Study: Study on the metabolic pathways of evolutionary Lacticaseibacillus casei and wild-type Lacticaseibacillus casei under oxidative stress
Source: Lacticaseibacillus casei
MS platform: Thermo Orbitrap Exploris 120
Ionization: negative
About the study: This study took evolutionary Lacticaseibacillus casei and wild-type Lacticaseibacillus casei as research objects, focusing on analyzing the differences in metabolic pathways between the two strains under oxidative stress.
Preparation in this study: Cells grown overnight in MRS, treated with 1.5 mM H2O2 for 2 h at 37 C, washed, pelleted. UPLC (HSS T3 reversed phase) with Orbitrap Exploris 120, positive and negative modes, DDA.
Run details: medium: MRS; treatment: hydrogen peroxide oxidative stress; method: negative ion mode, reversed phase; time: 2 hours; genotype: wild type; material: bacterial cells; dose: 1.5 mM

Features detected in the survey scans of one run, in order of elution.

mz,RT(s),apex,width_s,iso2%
732.3949,224,6.4e5,3,-
392.2323,224,6.1e5,2,45
483.2463,224,5.7e5,2,-
685.3188,224,1.9e6,2,-
390.1672,224,1.2e6,2,-
488.2630,224,1.1e6,3,-
792.3707,224,8.0e5,3,-
243.0988,224,5.5e5,2,-
565.2997,224,4.8e5,3,-
368.1617,224,4.7e5,2,-
767.4291,225,2.8e6,2,9
641.2922,225,1.5e6,2,-
84.0444,225,1.0e6,2,-
971.5288,225,7.5e5,3,-
130.0510,225,6.7e5,3,-
206.0824,225,6.4e5,2,-
84.1559,225,4.5e5,2,-
625.3364,225,2.2e6,3,10
455.2515,225,1.3e6,2,-
585.3049,225,1.3e6,4,-
575.2714,225,1.3e6,2,-
443.1941,225,5.4e5,3,-
491.2292,225,4.1e5,2,-
841.4219,225,1.5e6,2,46
112.9857,225,1.1e6,25,-
201.0882,225,8.4e5,3,-
326.1724,225,7.1e5,3,-
301.1407,225,5.8e5,9,-
238.0854,225,4.5e5,2,-
794.3693,225,4.1e5,2,-
690.3362,225,1.6e6,3,10
314.1724,225,1.2e6,3,-
257.1145,225,1.0e6,8,-
173.0821,225,9.0e5,2,-
364.9470,225,7.0e5,2,-
350.1491,225,5.5e5,4,30
685.3680,225,4.7e5,3,-
508.2776,225,4.2e5,3,-
443.1575,225,4.1e5,2,-
340.1878,226,3.0e6,5,-
